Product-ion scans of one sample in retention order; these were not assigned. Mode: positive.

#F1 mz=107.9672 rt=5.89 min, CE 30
<pre>
81.0453 : 999
80.0500 : 500
93.0577 : 468
107.9671 : 274
</pre>

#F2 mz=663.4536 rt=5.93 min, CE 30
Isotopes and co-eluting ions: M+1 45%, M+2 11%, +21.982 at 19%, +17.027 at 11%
<pre>
495.2659 : 999
439.2033 : 445
551.3284 : 136
383.1406 : 84
57.0706 : 28
</pre>

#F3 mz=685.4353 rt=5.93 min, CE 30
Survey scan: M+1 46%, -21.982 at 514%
<pre>
685.4354 : 999
670.4119 : 7
</pre>

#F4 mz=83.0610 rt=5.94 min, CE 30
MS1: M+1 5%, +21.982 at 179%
<pre>
83.0610 : 999
56.0502 : 34
</pre>

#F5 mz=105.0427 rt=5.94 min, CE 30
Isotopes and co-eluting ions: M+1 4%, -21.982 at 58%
<pre>
60.0815 : 999
61.0848 : 796
</pre>

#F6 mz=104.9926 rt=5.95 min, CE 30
<pre>
61.0848 : 999
60.0816 : 717
76.8974 : 395
</pre>

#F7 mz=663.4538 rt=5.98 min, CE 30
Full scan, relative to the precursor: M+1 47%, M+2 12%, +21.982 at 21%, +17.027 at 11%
<pre>
495.2660 : 999
439.2033 : 431
551.3287 : 137
383.1406 : 84
57.0706 : 29
</pre>

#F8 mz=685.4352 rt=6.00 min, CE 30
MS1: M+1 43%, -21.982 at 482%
<pre>
685.4359 : 999
670.4100 : 7
</pre>

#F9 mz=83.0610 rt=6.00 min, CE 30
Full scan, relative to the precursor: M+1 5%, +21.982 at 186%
<pre>
83.0610 : 999
56.0502 : 39
55.0549 : 5
</pre>

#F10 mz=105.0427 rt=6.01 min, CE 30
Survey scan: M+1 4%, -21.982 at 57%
<pre>
61.0848 : 999
60.0815 : 951
77.0901 : 603
</pre>

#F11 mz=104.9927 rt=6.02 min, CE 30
<pre>
61.0848 : 999
85.8814 : 676
60.0814 : 579
61.0788 : 558
</pre>

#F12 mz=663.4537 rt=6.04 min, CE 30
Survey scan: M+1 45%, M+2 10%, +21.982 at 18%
<pre>
495.2661 : 999
439.2034 : 431
551.3286 : 140
383.1407 : 83
57.0706 : 27
</pre>

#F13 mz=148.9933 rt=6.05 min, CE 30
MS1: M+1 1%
<pre>
107.9671 : 999
121.0287 : 718
88.0804 : 587
80.1080 : 582
57.0156 : 564
51.9590 : 533
119.9184 : 529
</pre>

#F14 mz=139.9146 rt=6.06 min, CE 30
<pre>
113.0462 : 999
74.0970 : 746
98.9758 : 641
118.1106 : 517
97.0319 : 511
67.9656 : 484
</pre>

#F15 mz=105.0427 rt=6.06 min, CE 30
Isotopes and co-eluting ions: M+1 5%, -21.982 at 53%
<pre>
61.0849 : 999
60.9562 : 474
77.9792 : 403
</pre>

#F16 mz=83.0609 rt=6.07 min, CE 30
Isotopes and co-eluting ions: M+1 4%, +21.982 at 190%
<pre>
83.0610 : 999
56.0502 : 41
</pre>

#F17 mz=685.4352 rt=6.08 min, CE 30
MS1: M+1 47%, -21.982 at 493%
<pre>
685.4361 : 999
670.4110 : 6
</pre>

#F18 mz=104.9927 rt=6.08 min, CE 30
<pre>
61.0849 : 999
78.9097 : 978
82.0445 : 794
</pre>

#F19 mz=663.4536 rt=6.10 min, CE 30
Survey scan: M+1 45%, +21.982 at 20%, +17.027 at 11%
<pre>
495.2661 : 999
439.2035 : 437
551.3287 : 133
383.1407 : 86
57.0706 : 28
</pre>

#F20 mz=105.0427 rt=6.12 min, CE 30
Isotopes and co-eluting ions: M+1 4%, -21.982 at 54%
<pre>
83.9935 : 999
61.0849 : 983
</pre>

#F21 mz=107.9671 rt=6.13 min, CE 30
<pre>
81.0453 : 999
93.0578 : 874
107.9671 : 401
80.0502 : 311
67.0549 : 261
73.0834 : 256
55.0387 : 232
</pre>

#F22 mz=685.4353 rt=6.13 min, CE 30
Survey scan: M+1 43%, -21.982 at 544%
<pre>
685.4357 : 999
</pre>

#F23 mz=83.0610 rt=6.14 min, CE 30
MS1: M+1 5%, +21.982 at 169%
<pre>
83.0610 : 999
56.0502 : 38
</pre>

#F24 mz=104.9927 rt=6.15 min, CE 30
<pre>
85.8828 : 999
60.0815 : 979
</pre>

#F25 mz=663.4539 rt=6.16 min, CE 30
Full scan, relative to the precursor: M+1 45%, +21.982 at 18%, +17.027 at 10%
<pre>
495.2663 : 999
439.2036 : 438
551.3289 : 143
383.1408 : 78
57.0706 : 29
</pre>

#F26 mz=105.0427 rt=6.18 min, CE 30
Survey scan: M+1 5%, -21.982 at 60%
<pre>
60.0816 : 999
61.0847 : 829
67.0045 : 761
102.0158 : 708
</pre>

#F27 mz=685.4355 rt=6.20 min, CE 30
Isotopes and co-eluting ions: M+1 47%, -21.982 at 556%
<pre>
685.4356 : 999
670.4089 : 6
</pre>

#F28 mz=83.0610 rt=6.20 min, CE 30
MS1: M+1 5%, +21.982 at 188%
<pre>
83.0610 : 999
56.0502 : 33
</pre>

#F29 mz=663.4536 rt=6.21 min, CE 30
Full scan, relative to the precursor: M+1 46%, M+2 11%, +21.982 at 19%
<pre>
495.2660 : 999
439.2033 : 423
551.3285 : 137
383.1405 : 81
57.0706 : 24
</pre>

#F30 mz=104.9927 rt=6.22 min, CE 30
<pre>
61.0848 : 999
60.0815 : 544
78.9482 : 437
</pre>

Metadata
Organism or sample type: Mus musculus
MS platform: Thermo Q Exactive HF-X Orbitrap
Sample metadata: material: Liver; extract: acetonitrile/methanol/water 4/4/2; treatment: fasting 18 h; genotype: hepatic Pptc7 knockout; method: HILIC positive mode; chromatography: HILIC; Merck ZIC-HILIC (2.1x100 mm, 3.5 μm)
Dataset: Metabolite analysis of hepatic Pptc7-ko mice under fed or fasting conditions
